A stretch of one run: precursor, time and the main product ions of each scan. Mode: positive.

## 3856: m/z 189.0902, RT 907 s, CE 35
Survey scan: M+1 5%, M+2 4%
[127.085,999]
[91.037,886]
[104.031,844]
[86.925,827]

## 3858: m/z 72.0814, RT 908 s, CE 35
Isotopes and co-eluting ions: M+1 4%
[72.081,999]
[55.055,164]
[57.058,52]

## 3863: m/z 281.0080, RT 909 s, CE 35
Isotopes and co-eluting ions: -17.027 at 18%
[166.015,999]
[203.915,672]
[124.007,607]
[78.886,562]
[216.063,559]
[79.080,557]
[58.948,556]
[253.299,552]
[194.075,523]

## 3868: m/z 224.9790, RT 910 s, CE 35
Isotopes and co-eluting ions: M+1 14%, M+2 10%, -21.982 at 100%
[201.963,999]
[219.974,614]
[96.081,385]
[196.958,371]
[178.947,361]
[208.181,224]
[224.979,108]
[139.123,49]
[113.107,48]
[201.930,44]
[70.066,43]

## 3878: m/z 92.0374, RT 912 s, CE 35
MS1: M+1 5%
[52.019,999]
[65.027,197]
[59.021,87]
[83.022,85]
[75.973,78]
[86.918,76]
[83.011,72]

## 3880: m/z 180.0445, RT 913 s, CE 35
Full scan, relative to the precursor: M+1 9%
[134.013,999]
[56.966,715]
[116.002,637]
[152.023,269]
[97.992,262]
[174.985,166]
[157.029,124]
[139.018,76]

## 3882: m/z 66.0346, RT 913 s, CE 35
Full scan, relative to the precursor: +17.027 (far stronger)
[66.035,999]
[63.952,31]
[56.915,30]

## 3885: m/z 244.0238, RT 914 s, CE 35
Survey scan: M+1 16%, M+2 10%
[197.992,999]
[179.981,349]
[100.025,309]
[118.035,289]
[221.008,208]
[202.997,149]
[226.180,91]
[128.954,66]
[220.899,49]
[238.936,48]
[226.107,47]
[204.074,43]
[204.084,41]

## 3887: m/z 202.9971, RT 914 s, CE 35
[128.954,999]
[197.992,590]
[100.025,406]
[179.981,259]
[118.035,248]
[202.997,58]
[82.015,55]
[161.096,44]

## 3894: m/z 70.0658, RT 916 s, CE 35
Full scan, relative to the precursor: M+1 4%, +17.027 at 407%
[70.066,999]
[53.039,73]
[68.050,26]

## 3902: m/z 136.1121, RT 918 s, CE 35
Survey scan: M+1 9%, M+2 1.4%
[136.112,999]
[121.089,19]

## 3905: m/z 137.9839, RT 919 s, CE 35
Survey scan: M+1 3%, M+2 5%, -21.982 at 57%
[96.958,999]
[61.080,522]
[54.021,515]

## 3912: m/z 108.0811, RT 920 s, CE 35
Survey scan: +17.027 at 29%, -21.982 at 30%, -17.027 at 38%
[108.081,999]
[95.084,18]
[95.088,17]
[53.949,17]

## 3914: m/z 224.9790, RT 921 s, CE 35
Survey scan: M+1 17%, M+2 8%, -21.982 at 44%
[201.963,999]
[219.974,534]
[196.958,411]
[214.135,401]
[178.947,335]
[96.081,302]
[208.181,178]
[224.979,135]
[201.930,77]
[164.921,62]
[70.066,58]
[139.123,57]
[113.108,47]
[208.170,42]

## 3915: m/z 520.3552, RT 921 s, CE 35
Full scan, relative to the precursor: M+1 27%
[363.172,999]
[307.110,902]
[251.046,745]
[419.237,637]
[216.003,433]
[128.954,432]
[520.357,408]
[78.946,400]
[355.834,395]
[64.009,377]
[326.145,375]
[420.657,371]
[206.911,365]
[95.090,352]
[92.999,333]

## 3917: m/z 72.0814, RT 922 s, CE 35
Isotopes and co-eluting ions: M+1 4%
[72.081,999]
[55.055,190]
[57.058,67]

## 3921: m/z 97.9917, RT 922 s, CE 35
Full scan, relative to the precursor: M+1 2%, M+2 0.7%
[56.966,999]

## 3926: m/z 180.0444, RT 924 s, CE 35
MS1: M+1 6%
[134.013,999]
[56.966,632]
[116.002,597]
[152.023,213]
[97.992,202]
[174.985,162]
[157.029,123]
[139.018,47]

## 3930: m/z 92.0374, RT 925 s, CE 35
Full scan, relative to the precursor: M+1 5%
[52.019,999]
[65.027,203]
[84.941,93]
[74.061,88]
[63.953,78]

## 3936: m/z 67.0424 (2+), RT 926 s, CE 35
[67.042,999]
[57.026,720]
[103.203,692]
[71.533,611]
[92.903,608]
[84.870,605]
[86.022,588]
[51.216,585]
[52.698,579]
[98.220,554]
[79.004,551]
[75.519,533]
[69.313,531]
[56.932,524]

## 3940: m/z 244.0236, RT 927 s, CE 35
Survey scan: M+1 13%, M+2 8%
[197.992,999]
[216.987,488]
[179.981,406]
[100.025,365]
[128.954,263]
[221.008,203]
[226.180,200]
[118.035,183]
[202.998,161]
[220.899,94]
[226.107,88]
[153.196,67]
[148.944,63]

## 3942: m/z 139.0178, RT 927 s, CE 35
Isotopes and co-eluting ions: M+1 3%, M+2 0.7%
[56.966,999]
[116.002,170]
[97.992,108]
[98.097,97]
[66.929,78]
[69.877,76]

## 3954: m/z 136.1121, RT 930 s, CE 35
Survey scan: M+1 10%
[136.112,999]
[121.089,16]

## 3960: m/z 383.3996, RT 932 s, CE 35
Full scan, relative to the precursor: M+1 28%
[193.134,999]
[226.951,677]
[164.921,574]
[56.946,523]
[330.856,520]
[73.037,520]
[229.282,514]
[80.023,502]
[301.921,499]
[270.828,466]
[114.865,455]
[273.024,429]

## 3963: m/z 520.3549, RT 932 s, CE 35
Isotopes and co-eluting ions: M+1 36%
[216.188,999]
[216.201,817]
[251.047,564]
[363.172,453]
[475.297,301]
[307.109,266]
[364.088,256]
[99.101,251]
[520.354,249]
[273.917,245]
[289.296,219]

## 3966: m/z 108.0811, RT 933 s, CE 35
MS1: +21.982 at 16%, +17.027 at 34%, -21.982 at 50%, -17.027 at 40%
[108.081,999]
[68.867,23]
[100.773,21]
[99.627,19]
[54.832,18]
[82.846,18]
[60.109,17]
[50.848,17]
[82.655,17]
[81.418,17]
[80.541,17]
[52.763,17]
[63.253,16]
[54.244,16]
[55.319,15]
[63.622,15]
[61.517,15]

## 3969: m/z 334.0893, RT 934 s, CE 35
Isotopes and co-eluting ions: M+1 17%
[288.058,999]
[306.068,753]
[238.888,205]
[128.954,181]
[286.042,110]
[311.074,108]
[329.084,99]
[310.916,86]
[304.053,63]
[95.086,50]
[270.048,48]
[264.022,45]
[246.010,42]
[79.009,41]
[273.159,40]

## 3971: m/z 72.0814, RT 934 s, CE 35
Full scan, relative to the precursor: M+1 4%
[72.081,999]
[55.055,180]
[57.058,57]

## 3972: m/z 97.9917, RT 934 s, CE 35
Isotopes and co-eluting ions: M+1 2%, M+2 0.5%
[56.966,999]

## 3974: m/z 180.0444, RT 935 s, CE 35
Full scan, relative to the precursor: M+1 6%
[134.013,999]
[56.966,646]
[116.002,559]
[97.992,259]
[152.023,207]
[174.985,152]
[157.029,100]
[139.018,49]

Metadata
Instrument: Q Exactive
Study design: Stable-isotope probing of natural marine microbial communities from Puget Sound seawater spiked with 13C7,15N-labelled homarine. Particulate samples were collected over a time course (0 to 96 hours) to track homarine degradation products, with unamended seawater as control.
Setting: Puget Sound seawater, 8 m depth, summer
Material: marine particulate matter on filter
Dose: 90 nM
Treatment: 13C7,15N-labelled homarine
Time: 24 hours
Method: HILIC positive mode DDA
Latitude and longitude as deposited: 48.15 N, 123.01 W
Title: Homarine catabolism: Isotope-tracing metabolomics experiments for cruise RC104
